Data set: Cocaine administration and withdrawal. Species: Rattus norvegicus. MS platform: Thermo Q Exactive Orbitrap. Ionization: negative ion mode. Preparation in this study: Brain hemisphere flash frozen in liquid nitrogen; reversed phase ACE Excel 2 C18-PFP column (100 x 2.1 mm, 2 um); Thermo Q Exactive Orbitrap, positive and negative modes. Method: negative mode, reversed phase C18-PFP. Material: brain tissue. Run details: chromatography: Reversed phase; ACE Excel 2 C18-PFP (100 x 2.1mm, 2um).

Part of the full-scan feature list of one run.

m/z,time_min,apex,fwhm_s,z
345.1,2.03,8.2e4,2,1
313.1,2.04,4.7e4,2,1
416.1,2.05,4.8e4,2,1
258.0,2.07,1.4e5,2,1
173.0,2.07,1.0e5,2,1
518.2,2.08,1.7e5,2,1
235.1,2.08,8.2e4,2,1
188.0,2.12,8.9e5,2,1
326.1,2.12,2.8e5,2,1
144.0,2.12,1.7e5,2,1
515.0,2.12,1.7e5,2,1
165.1,2.12,6.3e4,2,1
653.0,2.13,5.2e4,2,1
518.2,2.14,5.2e4,2,1
545.0,2.14,3.9e4,3,-
683.0,2.15,9.9e4,2,1
644.9,2.15,4.2e4,2,1
356.1,2.16,2.3e6,2,1
712.9,2.16,1.2e6,2,1
712.2,2.16,2.5e5,2,-
943.8,2.16,4.1e4,3,-
772.7,2.16,3.8e4,2,1
194.1,2.16,6.2e4,2,1
395.2,2.16,5.1e4,2,-
795.9,2.16,3.9e4,2,-
208.1,2.17,3.0e6,2,1
564.8,2.17,4.8e5,2,1
721.9,2.17,2.1e5,2,1
417.1,2.18,6.2e5,2,1
365.1,2.18,4.2e5,2,1
416.2,2.18,2.1e5,2,-
574.0,2.18,1.5e5,2,1
560.9,2.18,1.2e5,2,1
648.3,2.18,9.9e4,2,1
439.2,2.18,4.7e4,2,1
643.4,2.19,5.4e4,2,1
549.2,2.19,5.2e4,2,1
412.1,2.19,2.4e5,2,1
411.4,2.19,1.6e5,2,-
272.1,2.19,9.1e4,2,1
568.8,2.19,5.4e4,2,-
638.4,2.19,4.3e4,2,-
203.1,2.20,2.7e6,2,1
407.0,2.20,7.9e5,2,1
544.1,2.20,1.7e5,2,1
429.2,2.20,9.6e4,3,1
427.2,2.20,8.9e4,2,1
551.2,2.20,5.0e4,2,1
633.3,2.20,1.5e5,2,1
839.1,2.20,5.6e4,2,1
241.1,2.21,1.2e5,2,-
222.1,2.21,6.6e4,2,1
356.1,2.25,2.5e5,2,1
249.1,2.28,2.2e5,2,1
176.0,2.30,8.1e4,3,1
194.1,2.32,2.0e5,2,1
444.1,2.41,5.0e4,2,1
322.1,2.44,6.6e4,2,1
763.4,2.45,5.0e4,2,-
224.0,2.46,6.6e4,2,-
231.1,2.46,5.9e4,2,-
192.1,2.46,5.0e4,2,1
261.1,2.46,7.6e4,2,1
822.7,2.53,4.5e4,3,1
202.1,2.54,1.4e5,4,1
144.0,2.57,5.5e4,2,1
414.1,2.62,1.4e5,3,1
389.1,2.64,2.5e5,2,1
422.1,2.67,7.2e4,5,1
225.2,2.68,6.2e4,22,1
424.1,2.68,5.0e4,4,1
236.1,2.70,1.5e5,2,1
446.1,2.73,5.7e4,2,1
414.1,2.74,1.4e5,2,1
187.0,2.76,1.2e5,2,1
400.2,2.77,3.2e5,2,1
800.9,2.77,5.9e4,2,1
739.1,2.84,1.5e5,2,1
206.0,2.87,4.1e4,2,1
620.2,2.90,7.9e4,2,1
421.1,2.90,6.4e4,2,1
894.1,2.90,4.5e4,2,1
622.1,2.90,4.1e4,2,1
198.0,2.91,5.4e6,2,1
200.0,2.91,1.7e6,2,1
396.9,2.91,7.9e5,2,1
398.9,2.91,4.5e5,2,1
419.1,2.91,1.1e5,2,1
821.0,2.91,1.1e5,2,1
818.9,2.91,7.6e4,3,1
618.1,2.91,6.9e4,2,1
822.9,2.91,5.5e4,2,1
181.1,2.91,4.9e4,2,1
748.8,2.91,4.0e4,3,1
736.0,2.92,8.8e4,4,1
738.1,2.92,4.5e4,2,1
362.1,2.93,2.1e5,4,1
736.0,2.93,9.7e4,3,1
443.8,2.93,8.6e4,1,1
371.1,2.93,5.5e4,2,1
360.1,2.94,6.6e5,4,1
245.1,2.94,3.3e5,2,1
605.9,2.94,1.7e5,2,-
607.9,2.94,6.9e4,2,1
537.0,2.94,5.7e4,2,1
491.0,2.94,5.5e4,2,1
898.0,2.94,5.1e4,2,1
991.2,2.94,3.9e4,4,1
783.1,2.94,3.8e4,4,1
720.9,2.95,2.7e5,4,1
723.0,2.95,1.6e5,4,1
743.2,2.95,4.9e4,4,1
745.2,2.96,4.1e4,4,1
735.9,3.00,7.3e4,2,1
255.1,3.02,7.1e5,2,1
750.9,3.02,2.9e5,2,1
375.2,3.02,6.2e4,2,1
773.0,3.02,3.8e4,4,1
970.2,3.07,4.7e4,2,1
880.1,3.07,4.2e4,2,1
265.1,3.08,5.9e4,2,1
293.1,3.11,7.9e4,2,1
226.0,3.13,1.3e5,2,1
228.1,3.14,4.2e4,2,-
242.0,3.14,1.0e6,2,1
244.0,3.14,9.9e5,2,1
486.8,3.14,2.3e5,2,1
488.8,3.14,1.3e5,2,1
484.8,3.14,1.3e5,2,1
486.2,3.14,7.9e4,3,-
509.0,3.14,7.7e4,3,1
754.0,3.14,5.1e4,2,1
507.0,3.14,4.3e4,3,-
998.7,3.14,4.2e4,2,1
752.1,3.14,4.0e4,3,1
511.0,3.14,3.9e4,3,1
528.2,3.15,8.8e4,2,1
619.4,3.15,4.3e4,3,1
337.1,3.28,6.7e4,2,1
895.1,3.46,5.6e5,2,1
952.2,3.46,2.0e5,2,1
596.7,3.46,8.8e4,3,-
936.7,3.46,5.9e4,2,1
825.0,3.47,3.8e4,3,-
723.3,3.53,1.7e5,2,1
578.5,3.53,5.9e4,2,1
965.2,3.53,4.3e4,3,-
964.4,3.53,4.2e4,2,-
774.1,3.54,1.1e5,2,-
619.1,3.54,4.9e4,2,1
748.0,3.58,6.6e4,2,1
798.8,3.60,4.9e4,2,1
451.4,3.62,1.4e5,2,1
513.0,3.62,9.6e4,2,1
410.3,3.66,4.2e4,3,1
933.7,3.71,4.7e4,3,1
726.8,3.71,4.7e4,2,-
997.9,3.75,4.9e4,3,1
755.2,3.76,4.1e4,2,-
830.9,3.79,4.3e4,2,1
615.0,3.81,9.2e4,2,-
869.5,3.81,7.2e4,3,1
457.2,3.83,4.5e4,2,1
665.9,3.84,5.5e4,3,-
597.0,3.91,9.6e4,2,1
796.0,3.91,6.0e4,2,-
680.2,3.95,8.1e4,3,-
907.1,3.95,4.9e4,2,-
112.0,3.99,1.4e5,277,-
158.2,4.07,2.4e6,2,1
157.3,4.07,5.1e5,2,-
156.2,4.08,6.6e4,2,-
487.3,4.11,9.8e5,2,1
509.3,4.11,1.2e5,2,1
997.4,4.11,6.9e4,2,1
243.2,4.12,2.8e5,2,1
975.3,4.12,8.4e4,2,1
444.3,4.12,6.5e4,2,1
283.2,4.13,1.2e5,2,1
410.2,4.16,4.6e4,2,1
444.3,4.17,1.4e5,2,1
446.3,4.22,4.8e4,2,1
414.4,4.24,5.3e4,3,1
549.4,4.31,4.2e4,2,1
285.2,4.40,3.1e5,2,1
471.3,4.46,7.3e4,2,1
444.3,4.46,6.8e4,2,1
309.2,4.46,6.5e4,2,1
471.3,4.52,1.0e5,2,1
333.3,4.54,1.6e5,2,1
157.1,4.61,7.3e4,2,1
335.2,4.62,4.9e4,2,1
239.2,4.63,6.8e4,2,1
293.1,4.65,5.7e5,2,1
377.0,4.65,4.6e4,2,1
311.2,4.67,6.7e5,2,1
333.2,4.67,6.7e4,2,1
155.2,4.67,6.6e4,2,-
243.2,4.68,3.0e5,2,1
305.1,4.70,5.3e4,2,1
422.3,4.74,4.5e4,2,1
812.0,4.80,3.9e4,2,-
380.0,4.81,1.1e5,2,1
382.0,4.81,7.4e4,2,1
422.2,4.82,1.1e5,2,1
313.3,4.86,3.1e5,2,1
213.2,4.86,3.8e4,2,1
277.2,4.87,6.4e4,2,1
361.2,4.88,4.3e4,2,1
397.2,4.89,3.9e4,2,-
190.2,4.90,6.3e6,2,1
189.4,4.90,1.2e6,2,-
241.2,4.90,7.7e5,2,1
188.4,4.90,1.5e5,1,-
215.2,4.91,7.8e4,2,1
171.1,4.93,5.7e4,2,1
422.3,4.95,9.3e4,2,1
449.2,4.97,4.3e4,1,1
514.3,4.99,1.1e5,1,1
422.3,5.00,4.3e4,2,-
243.2,5.00,2.2e5,2,1
241.2,5.01,3.6e5,2,1
407.3,5.02,1.1e6,2,1
837.6,5.02,2.0e5,2,1
815.5,5.02,1.7e5,1,1
491.0,5.02,1.2e5,2,1
279.2,5.03,5.8e4,2,-
316.1,5.03,4.6e4,2,-
227.2,5.03,4.3e4,2,1
223.2,5.04,1.2e5,2,1
243.2,5.05,1.8e6,2,1
293.3,5.06,4.5e4,2,-
221.1,5.07,1.5e6,2,1
269.2,5.07,2.5e5,3,1
267.2,5.07,4.7e4,2,-
277.1,5.07,5.1e5,1,1
197.2,5.07,1.6e5,2,1
255.2,5.07,1.3e5,2,1
327.3,5.07,4.8e4,2,1
194.1,5.07,4.3e4,2,-
249.2,5.10,2.3e5,2,1
271.3,5.12,5.7e5,2,1
241.2,5.12,2.8e5,2,1
659.3,5.12,9.8e4,2,1
681.3,5.12,4.0e4,2,1
317.1,5.13,2.4e5,2,1
635.3,5.14,5.5e5,2,1
657.3,5.14,1.8e5,2,1
295.2,5.14,1.4e5,3,1
869.6,5.14,4.5e4,4,-
304.2,5.15,5.8e4,2,-
267.2,5.15,5.1e4,2,-
223.1,5.16,1.7e6,2,1
391.3,5.16,1.2e5,2,1
247.2,5.17,8.0e6,1,1
211.2,5.17,2.1e5,2,1
199.2,5.17,9.9e5,1,1
330.2,5.17,5.2e4,2,-
297.3,5.18,4.9e5,2,1
661.2,5.18,3.6e5,2,1
683.3,5.18,1.2e5,2,1
285.3,5.18,7.0e4,2,-
445.3,5.19,7.8e4,2,1
953.2,5.19,6.4e4,3,-
975.9,5.20,3.7e4,4,1
953.8,5.21,8.5e4,5,-
397.2,5.21,5.9e4,2,-
265.2,5.22,5.1e4,2,-
261.2,5.22,4.7e4,2,-
883.3,5.22,4.1e4,2,-
306.3,5.22,4.0e4,2,-
225.2,5.23,5.3e6,2,1
286.2,5.23,7.7e4,2,-
297.3,5.23,5.1e5,2,-
498.7,5.23,1.6e5,2,-
954.1,5.23,7.3e4,8,-
249.2,5.24,1.1e7,2,1
499.2,5.24,1.5e5,3,-
237.2,5.24,6.5e4,3,1
273.1,5.24,5.8e4,2,1
441.3,5.24,5.5e4,2,1
474.9,5.24,5.2e4,2,1
435.2,5.24,4.3e4,2,1
213.2,5.25,1.3e7,2,1
299.2,5.25,1.7e6,2,1
591.3,5.25,5.6e4,2,1
427.6,5.25,5.4e4,2,-
462.5,5.25,5.4e4,2,-
426.2,5.25,4.0e4,3,-
385.1,5.26,5.2e4,2,1
954.9,5.26,4.9e4,5,-
847.3,5.26,4.2e4,12,1
293.3,5.26,4.1e4,2,-
275.2,5.27,3.1e6,2,1
233.2,5.27,6.3e4,2,1
263.2,5.27,4.4e4,3,-
311.2,5.28,4.8e5,2,1
287.3,5.28,3.8e4,2,-
251.2,5.29,3.3e6,2,1
239.2,5.29,1.2e6,2,1
291.2,5.29,8.2e4,2,1
269.3,5.29,4.3e4,3,-
617.3,5.29,1.0e6,1,1
354.9,5.29,2.7e5,3,1
398.1,5.29,9.7e4,3,-
518.3,5.29,4.9e4,1,-
281.3,5.30,7.5e5,3,1
593.3,5.30,7.5e5,1,1
398.9,5.30,2.2e5,4,1
859.9,5.30,6.8e4,13,-
353.4,5.30,5.3e4,2,-
227.2,5.31,1.0e7,2,1
454.8,5.31,1.8e5,1,1
846.3,5.31,1.2e5,9,-
346.5,5.31,9.7e4,2,-
656.8,5.31,6.2e4,3,1
516.7,5.31,4.1e4,2,-
301.2,5.32,3.4e7,2,1
277.2,5.32,2.2e7,2,1
602.7,5.32,2.1e6,2,-
578.8,5.32,1.2e6,2,1
569.3,5.32,8.6e5,2,1
554.7,5.32,6.4e5,2,1
505.1,5.32,1.5e5,2,-
632.5,5.32,1.1e5,2,1
660.4,5.32,9.3e4,2,-
528.3,5.32,7.5e4,2,-
347.3,5.32,7.1e4,2,-
883.2,5.32,6.9e4,5,-
333.3,5.32,6.3e4,4,1
289.3,5.32,5.3e4,2,-
647.7,5.32,5.1e4,3,-
635.1,5.32,4.3e4,2,-
554.3,5.32,5.0e5,2,-
555.1,5.32,3.9e5,3,-
481.4,5.32,6.2e4,2,-
295.4,5.32,4.7e4,2,-
325.3,5.33,4.8e5,3,1
265.3,5.33,2.8e5,2,1
529.1,5.33,8.9e4,3,-
313.3,5.33,4.9e4,3,-
533.7,5.33,4.4e4,2,-
253.2,5.34,9.2e7,2,1
506.9,5.34,1.7e7,2,1
365.4,5.34,9.9e4,2,-
457.3,5.34,6.6e4,3,-
495.2,5.34,2.2e5,3,-
585.2,5.34,1.2e5,2,1
893.7,5.34,8.0e4,4,-
350.9,5.34,6.3e4,2,-
375.3,5.34,6.2e4,2,-
536.5,5.34,5.7e4,3,-
545.5,5.34,4.7e4,3,-
700.6,5.34,4.6e4,3,-
716.6,5.34,4.3e4,3,-
512.2,5.34,3.9e4,3,-
467.5,5.34,3.8e4,2,-
619.3,5.35,1.7e6,2,1
505.9,5.35,8.4e5,2,-
496.0,5.35,3.0e5,1,1
494.2,5.35,1.4e5,4,-
520.2,5.35,1.2e5,2,-
445.5,5.35,1.1e5,3,-
521.3,5.35,8.1e4,3,-
698.7,5.35,7.7e4,3,-
298.2,5.35,4.7e4,2,-
241.3,5.36,4.3e6,3,1
595.3,5.36,1.9e6,1,1
557.1,5.36,1.6e5,2,-
315.2,5.36,6.0e4,2,-
327.2,5.37,4.2e6,2,1
532.9,5.37,1.7e5,2,1
544.5,5.37,6.8e4,5,-
845.8,5.37,6.2e4,2,-
517.2,5.37,4.3e4,2,-
606.9,5.37,1.7e6,3,1
481.3,5.37,9.5e5,2,1
556.6,5.37,1.4e5,2,-
654.4,5.37,1.1e5,1,1
629.4,5.37,8.4e4,2,-
645.7,5.37,4.7e4,2,-
955.8,5.37,4.2e4,3,-
279.2,5.38,6.6e7,2,1
303.3,5.38,3.4e7,2,1
558.9,5.38,6.3e6,2,1
582.8,5.38,3.3e6,2,1
581.5,5.38,5.0e5,2,-
339.3,5.38,3.6e5,2,1
324.9,5.38,1.1e5,2,-
561.8,5.38,1.1e5,1,-
687.6,5.38,6.7e4,3,-
348.6,5.38,6.5e4,2,-
760.8,5.38,6.3e4,2,1
634.8,5.38,5.9e4,2,-
662.5,5.38,5.8e4,3,-
297.3,5.38,4.2e4,3,-
326.0,5.38,4.1e4,2,-
571.4,5.38,4.1e4,4,-
387.1,5.38,4.0e4,4,-
453.3,5.38,3.8e4,3,-
